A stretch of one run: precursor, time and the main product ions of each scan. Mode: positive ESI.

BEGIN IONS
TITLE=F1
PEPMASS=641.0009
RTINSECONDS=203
174.0823 16
429.9600 14
517.9965 13
540.0109 20
557.2012 12
602.0227 100
603.0369 20
622.0356 20
626.2980 12
END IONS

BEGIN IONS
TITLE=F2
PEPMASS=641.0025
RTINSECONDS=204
186.1197 11
286.1758 11
395.9701 12
455.0093 12
518.0068 19
561.6304 11
561.9972 11
582.0052 18
602.0250 100
603.0162 12
617.9718 11
622.0270 33
640.9999 25
END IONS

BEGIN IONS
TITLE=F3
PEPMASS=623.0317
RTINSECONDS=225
269.9384 4
287.9484 5
289.9424 7
291.9404 4
331.9556 11
333.9508 4
351.9611 10
353.9579 4
391.9771 5
393.9709 25
395.9664 5
413.9775 12
415.9726 14
455.9873 23
457.9843 7
475.9929 22
477.9908 41
540.0071 100
541.0093 12
558.0178 33
559.0212 5
623.0327 94
END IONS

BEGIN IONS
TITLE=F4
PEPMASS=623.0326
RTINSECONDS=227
269.9366 4
289.9432 6
331.9543 11
333.9508 4
351.9604 8
353.9531 4
393.9707 21
395.9652 5
413.9759 13
415.9724 11
455.9870 17
457.9812 6
475.9941 20
477.9887 34
540.0062 100
541.0096 12
558.0164 30
559.0201 4
623.0312 97
END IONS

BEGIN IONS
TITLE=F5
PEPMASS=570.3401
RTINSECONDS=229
104.1080 28
105.1093 2
125.0009 4
172.9425 2
184.0730 100
185.0760 10
229.1361 2
256.1643 2
258.1132 2
412.2162 6
452.2397 3
516.3160 3
534.3148 6
535.3273 2
550.1965 2
552.3224 4
553.3294 8
568.2159 7
570.3348 4
END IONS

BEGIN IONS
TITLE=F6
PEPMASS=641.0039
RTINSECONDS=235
120.9611 12
198.1261 13
488.1854 14
562.0111 22
602.0248 100
603.0356 29
END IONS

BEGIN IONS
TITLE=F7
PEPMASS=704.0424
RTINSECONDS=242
127.0887 5
184.0707 5
323.0460 5
465.1225 5
549.2238 6
602.0267 15
642.0449 5
644.0131 100
645.0189 11
END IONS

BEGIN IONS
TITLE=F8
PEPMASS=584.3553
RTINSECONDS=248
104.1091 13
124.9867 8
182.0918 5
184.0727 100
185.0795 7
235.1594 5
239.9457 5
247.0863 6
284.9048 6
356.9264 6
387.0911 6
412.2058 7
413.8745 5
466.2541 13
507.6802 6
558.0221 17
559.0206 6
584.3505 8
END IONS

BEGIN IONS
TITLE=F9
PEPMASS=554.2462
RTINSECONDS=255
120.0816 1
148.0007 3
184.0723 1
201.1208 1
201.1838 1
312.2521 1
320.2418 1
337.2536 1
338.2581 1
347.1085 1
395.2544 2
400.1774 1
401.9696 1
413.2627 2
429.2414 1
462.2644 1
484.2501 3
485.2536 1
500.2126 3
501.2173 1
502.2563 2
504.2498 1
516.1918 2
518.2242 4
519.2298 2
520.2715 1
532.9651 1
535.1893 1
536.2308 13
537.2368 6
538.2380 2
552.2159 1
554.2480 100
END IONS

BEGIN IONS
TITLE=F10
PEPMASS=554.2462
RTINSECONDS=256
95.0121 4
156.9687 4
184.0727 5
359.2446 5
375.2325 4
500.2119 7
536.2318 12
554.2454 100
END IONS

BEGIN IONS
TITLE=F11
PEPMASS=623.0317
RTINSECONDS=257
287.9489 4
289.9444 8
290.9266 4
291.9410 4
331.9538 10
351.9601 7
353.9547 5
393.9709 23
413.9769 15
415.9726 13
455.9866 21
457.9829 6
475.9936 23
477.9898 36
478.9881 5
540.0062 100
541.0091 12
558.0168 33
623.0318 97
END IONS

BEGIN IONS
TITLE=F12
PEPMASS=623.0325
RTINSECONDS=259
289.9426 7
290.9283 4
331.9542 15
351.9596 10
353.9552 5
373.9641 4
393.9695 22
413.9774 16
415.9733 15
455.9874 20
457.9839 6
475.9934 22
477.9894 41
478.9856 5
540.0066 100
541.0087 11
558.0166 34
559.0220 5
623.0319 99
END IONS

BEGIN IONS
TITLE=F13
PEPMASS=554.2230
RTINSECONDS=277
110.0719 7
140.0679 5
184.0725 12
229.1579 5
278.0576 5
280.0754 5
335.2431 9
353.2532 6
354.2439 6
393.2527 6
395.0893 5
427.2132 6
429.2589 19
443.1915 12
458.1585 6
473.3300 8
481.2534 15
502.1635 11
503.1700 10
514.1946 6
516.2091 14
518.2050 100
519.1630 5
519.2041 28
520.2105 7
536.2141 33
537.2092 18
554.2220 13
END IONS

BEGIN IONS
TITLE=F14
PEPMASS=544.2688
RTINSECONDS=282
181.0115 2
268.9194 2
315.0507 2
341.2777 2
368.9389 2
420.7781 2
502.2214 2
518.2043 6
519.2068 3
520.2392 3
521.2543 2
538.2483 9
539.2506 3
539.2852 2
544.2669 100
END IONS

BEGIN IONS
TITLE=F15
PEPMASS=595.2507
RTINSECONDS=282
204.0338 2
219.0331 3
343.0878 3
457.1026 2
502.2289 3
516.2000 16
517.1989 7
518.2021 100
519.2036 50
520.2018 8
521.2451 4
534.2087 2
535.2079 4
536.2130 22
537.2200 8
538.2090 3
538.2542 8
553.2354 2
554.2245 18
555.2333 9
556.2194 5
556.2693 4
557.2380 2
572.2306 2
END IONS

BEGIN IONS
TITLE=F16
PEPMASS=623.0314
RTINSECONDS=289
269.9376 4
289.9436 7
291.9396 5
329.9577 4
331.9543 12
333.9490 4
351.9599 8
353.9557 4
393.9705 23
395.9652 4
413.9768 15
415.9731 14
455.9872 22
457.9839 7
475.9933 24
477.9899 40
478.9872 5
540.0064 100
541.0078 11
558.0169 33
559.0178 4
623.0313 100
END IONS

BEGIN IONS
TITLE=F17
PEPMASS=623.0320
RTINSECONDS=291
287.9474 5
289.9432 6
290.9282 4
291.9369 4
329.9583 4
331.9529 13
351.9596 8
353.9565 4
373.9652 4
393.9702 21
395.9666 4
413.9765 12
415.9726 14
455.9884 20
457.9856 6
475.9944 25
477.9886 40
478.9901 5
540.0061 100
541.0103 12
558.0167 35
559.0211 4
623.0322 96
END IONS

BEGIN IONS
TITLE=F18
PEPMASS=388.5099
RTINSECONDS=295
101.0589 10
107.0886 5
119.0883 5
133.0988 8
145.1055 6
147.1158 9
149.0253 9
157.1006 7
158.9789 4
159.1185 24
161.1361 4
167.1041 4
169.1048 4
171.1151 5
185.1297 8
191.1055 5
193.1279 5
201.1689 6
213.1650 23
215.1768 7
221.1504 5
227.1790 4
235.1741 4
239.1799 4
241.1950 15
247.1727 6
255.1754 5
259.1655 8
261.1873 8
273.1329 5
287.2020 5
301.2230 5
313.2206 6
337.2495 8
355.2628 100
373.2686 14
END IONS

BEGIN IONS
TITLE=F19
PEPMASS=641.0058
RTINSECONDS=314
133.0888 24
173.1376 26
332.9773 25
340.9247 26
602.0240 100
603.0225 29
613.3256 29
END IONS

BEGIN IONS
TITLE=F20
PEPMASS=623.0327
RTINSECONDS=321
269.9388 5
287.9485 4
289.9438 7
290.9281 4
291.9404 4
309.9511 4
311.9464 5
329.9597 5
331.9526 13
333.9511 4
351.9597 9
353.9569 5
354.9412 4
371.9650 3
373.9653 4
393.9709 23
395.9650 4
413.9773 16
415.9714 13
455.9868 23
457.9829 6
475.9941 24
477.9892 40
478.9904 5
540.0056 100
541.0091 13
558.0164 37
559.0199 4
623.0323 93
END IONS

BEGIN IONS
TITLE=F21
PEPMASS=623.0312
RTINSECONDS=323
269.9370 4
287.9478 4
289.9426 8
290.9282 4
331.9545 9
351.9592 7
353.9587 4
393.9714 20
413.9776 12
415.9717 12
455.9873 19
457.9836 6
475.9933 21
477.9897 33
478.9868 4
540.0059 98
541.0068 13
558.0170 30
623.0319 100
END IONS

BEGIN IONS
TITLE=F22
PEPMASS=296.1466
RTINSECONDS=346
105.1124 5
107.0531 5
116.9508 5
125.0029 8
137.0044 5
149.9469 7
152.1109 6
158.0213 5
164.9848 12
176.0368 5
181.0279 18
184.0718 52
185.0748 7
189.0135 4
190.9665 5
196.9291 4
200.0876 5
207.1408 4
214.9407 17
224.0687 4
232.9566 5
237.9941 5
240.1009 29
241.1086 7
252.9578 13
254.0045 5
256.0042 100
257.0073 8
262.8639 5
270.9660 21
272.0215 10
272.8570 4
274.0133 59
275.0255 5
282.0282 4
289.1145 5
END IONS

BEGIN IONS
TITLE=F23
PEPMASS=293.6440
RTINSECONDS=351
95.0864 2
104.1098 7
125.0008 4
133.9722 2
151.9840 5
184.0715 11
185.0817 2
197.1304 2
205.0402 2
206.9512 3
211.9892 3
212.9505 3
214.9403 20
216.9393 2
219.1742 3
221.9996 2
229.9946 3
232.9511 12
237.9913 14
240.0986 7
240.9591 4
250.9617 4
252.9570 24
254.0078 11
255.0081 2
256.0037 100
257.0061 6
258.9675 4
267.9971 3
268.9705 5
270.9661 35
271.1172 2
271.9786 3
272.0182 9
274.0154 51
282.0222 2
END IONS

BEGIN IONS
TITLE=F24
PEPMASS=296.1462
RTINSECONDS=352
95.0855 4
104.1079 5
109.1022 5
114.9846 2
125.0003 5
164.9837 2
176.0410 3
184.0735 20
188.9318 4
196.9325 3
214.9414 24
222.9467 5
226.9382 3
231.9536 4
232.9535 10
235.9986 4
237.9904 14
240.1039 8
240.9563 9
242.9510 3
247.9682 2
252.9550 13
254.0067 13
256.0028 100
257.0060 12
257.9950 3
258.0149 3
268.9697 5
269.9733 4
270.9688 28
271.9695 2
272.0164 3
273.0031 3
274.0143 73
275.0166 3
294.1098 4
END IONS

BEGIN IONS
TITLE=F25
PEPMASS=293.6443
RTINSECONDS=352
97.1036 5
104.1113 4
110.1010 4
164.9851 9
184.0715 15
188.9266 14
190.9232 4
194.9747 4
196.9250 5
204.9387 5
206.9334 5
208.9829 7
209.0250 6
212.9433 9
214.9431 30
215.9447 4
222.9442 4
232.0640 4
232.9460 6
233.0455 4
237.9929 20
238.9916 4
240.0039 6
240.9528 10
244.9482 4
250.9582 5
252.9592 11
256.0028 100
257.0120 11
268.9750 6
269.9699 6
270.9639 34
272.0144 9
273.0212 5
274.0122 45
275.0150 4
END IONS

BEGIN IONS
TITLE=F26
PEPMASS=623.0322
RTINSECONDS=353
269.9379 4
287.9485 5
289.9447 7
291.9399 4
331.9537 11
333.9489 4
351.9594 10
353.9540 5
393.9708 20
395.9662 4
413.9771 12
415.9718 14
455.9871 20
457.9819 5
475.9930 22
477.9884 33
478.9884 4
540.0050 93
541.0080 11
558.0161 33
559.0226 4
623.0320 100
END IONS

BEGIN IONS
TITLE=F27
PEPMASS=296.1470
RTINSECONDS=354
104.1029 6
123.1171 5
125.0026 4
131.9329 6
164.9930 7
166.1222 4
169.0030 5
184.0742 15
188.9242 4
196.9281 7
214.9380 13
226.9545 5
227.0263 5
228.9916 5
231.9584 7
232.9516 5
235.0540 5
237.1496 6
237.9911 20
238.1164 4
240.9616 9
244.8685 5
247.9934 4
251.0739 5
252.9570 10
254.0074 5
254.2836 5
256.0026 100
257.0094 6
257.2507 6
261.8651 4
270.9622 21
272.0240 7
274.0128 43
282.0191 5
END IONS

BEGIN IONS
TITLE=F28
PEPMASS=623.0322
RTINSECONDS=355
125.9919 4
287.9482 4
289.9433 7
290.9280 4
291.9382 4
329.9607 4
331.9539 12
333.9512 5
351.9601 10
353.9543 5
373.9630 5
391.9749 4
393.9704 22
395.9678 4
411.9818 4
413.9762 14
415.9720 16
455.9872 21
457.9830 7
475.9926 22
477.9895 40
478.9894 5
540.0052 98
541.0082 11
558.0161 36
559.0226 5
623.0315 100
END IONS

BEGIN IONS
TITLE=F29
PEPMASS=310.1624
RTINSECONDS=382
104.1049 11
109.1011 4
141.9568 4
159.9684 12
169.9893 4
184.0744 17
196.9281 7
205.0648 4
206.9525 4
214.9400 24
215.9479 5
223.0369 4
227.9328 5
232.9498 7
237.9902 14
240.0975 19
240.9532 13
244.9527 7
252.9558 12
254.0065 14
256.0045 100
257.0070 5
261.9988 4
264.9082 9
268.9680 5
270.9683 27
271.9670 5
272.0168 6
272.9666 4
274.0125 44
276.0130 6
282.0188 5
286.1022 4
294.1041 4
297.0328 9
299.1650 5
END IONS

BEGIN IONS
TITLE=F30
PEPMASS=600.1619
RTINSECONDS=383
104.1110 36
184.0707 69
330.0372 28
341.3100 39
342.3111 35
415.1706 32
433.1854 28
481.2018 28
502.4431 53
519.2019 30
522.2657 100
540.2793 47
554.7197 29
578.2908 55
579.2989 38
583.4495 25
END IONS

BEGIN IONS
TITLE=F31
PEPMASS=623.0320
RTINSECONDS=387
125.9915 4
269.9360 4
287.9474 5
289.9429 7
290.9279 4
291.9374 4
309.9528 4
329.9595 4
331.9544 12
333.9487 4
349.9656 4
351.9619 8
353.9558 6
373.9624 5
393.9705 25
395.9679 5
413.9775 13
415.9728 15
455.9876 20
457.9820 6
475.9932 22
477.9893 45
478.9901 5
540.0060 98
541.0084 12
558.0162 34
559.0233 4
623.0318 100
END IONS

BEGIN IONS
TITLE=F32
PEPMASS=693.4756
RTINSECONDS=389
158.0714 3
184.0758 8
185.0797 5
307.0335 3
315.0414 3
423.0145 3
436.7935 3
457.9760 3
473.2741 5
538.0201 3
602.0275 11
617.7422 3
622.0213 6
675.9506 3
693.4785 100
END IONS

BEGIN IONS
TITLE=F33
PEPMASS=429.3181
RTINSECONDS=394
150.9617 2
169.9521 3
188.9527 2
244.0378 3
245.9777 2
311.2952 26
312.2988 7
324.3243 12
331.7268 2
343.8777 2
348.3033 2
350.7773 2
411.2593 2
429.3172 100
END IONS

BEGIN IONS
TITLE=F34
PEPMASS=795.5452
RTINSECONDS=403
393.9626 3
411.0499 3
477.9931 4
540.0047 10
562.0162 3
588.9869 3
602.0258 12
622.0289 4
651.9149 4
691.9141 5
692.9340 3
693.9217 4
709.9367 5
711.9292 12
712.9134 5
713.9192 6
729.9336 21
730.9208 4
731.9321 5
747.9299 4
749.9324 3
750.9528 3
795.5439 100
END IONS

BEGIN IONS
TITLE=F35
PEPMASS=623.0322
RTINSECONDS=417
287.9485 4
289.9437 6
290.9285 4
291.9372 4
329.9590 4
331.9549 11
351.9598 8
352.9445 4
353.9555 6
373.9656 4
393.9710 19
395.9670 4
413.9784 12
415.9730 13
455.9876 19
457.9855 5
475.9944 22
477.9899 36
540.0061 100
541.0087 10
558.0172 34
559.0217 5
623.0323 98
END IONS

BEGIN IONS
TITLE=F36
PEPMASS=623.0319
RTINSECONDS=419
269.9354 3
287.9485 4
289.9435 7
291.9369 4
329.9583 3
331.9540 11
333.9486 4
351.9606 9
353.9541 5
373.9633 4
391.9735 4
393.9696 21
395.9648 5
413.9749 15
415.9724 16
455.9865 20
457.9804 5
475.9944 23
477.9895 39
478.9771 4
540.0052 100
541.0076 11
558.0167 33
559.0198 4
623.0317 95
END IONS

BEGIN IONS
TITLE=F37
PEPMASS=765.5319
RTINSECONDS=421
109.1036 3
131.0690 3
184.0773 3
224.1039 3
296.0681 4
472.0692 3
584.9716 3
602.0239 6
622.0323 5
669.2126 3
677.9624 6
695.9782 4
711.9672 4
713.9706 3
721.9589 6
765.5334 100
END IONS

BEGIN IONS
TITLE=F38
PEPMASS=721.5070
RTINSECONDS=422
135.9657 2
151.9819 2
177.0909 1
184.0749 10
191.0052 1
239.1490 2
309.1898 1
313.0197 2
315.0026 2
413.3309 1
542.4837 2
567.8824 2
622.0247 2
721.5065 100
END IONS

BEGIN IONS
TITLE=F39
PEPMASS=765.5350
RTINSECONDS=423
143.0800 5
184.0737 11
285.9575 5
327.1584 5
349.0535 4
591.3962 5
635.1682 5
677.9625 10
695.9602 5
739.9751 5
765.5319 100
END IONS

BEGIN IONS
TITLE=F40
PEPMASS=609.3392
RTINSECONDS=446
104.9956 1
115.9657 2
124.0843 2
173.1366 2
180.0425 1
235.8447 1
405.2045 1
609.3398 100
END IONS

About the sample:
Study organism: Chordata
Acquired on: maXis
Animal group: mammal
Health: no disease reported
Extract: methanol (100%)
Material: feces (bile acid extract)
Method: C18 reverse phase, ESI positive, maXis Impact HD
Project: TEST Bile Acids
Tags: Bile Acids
Repository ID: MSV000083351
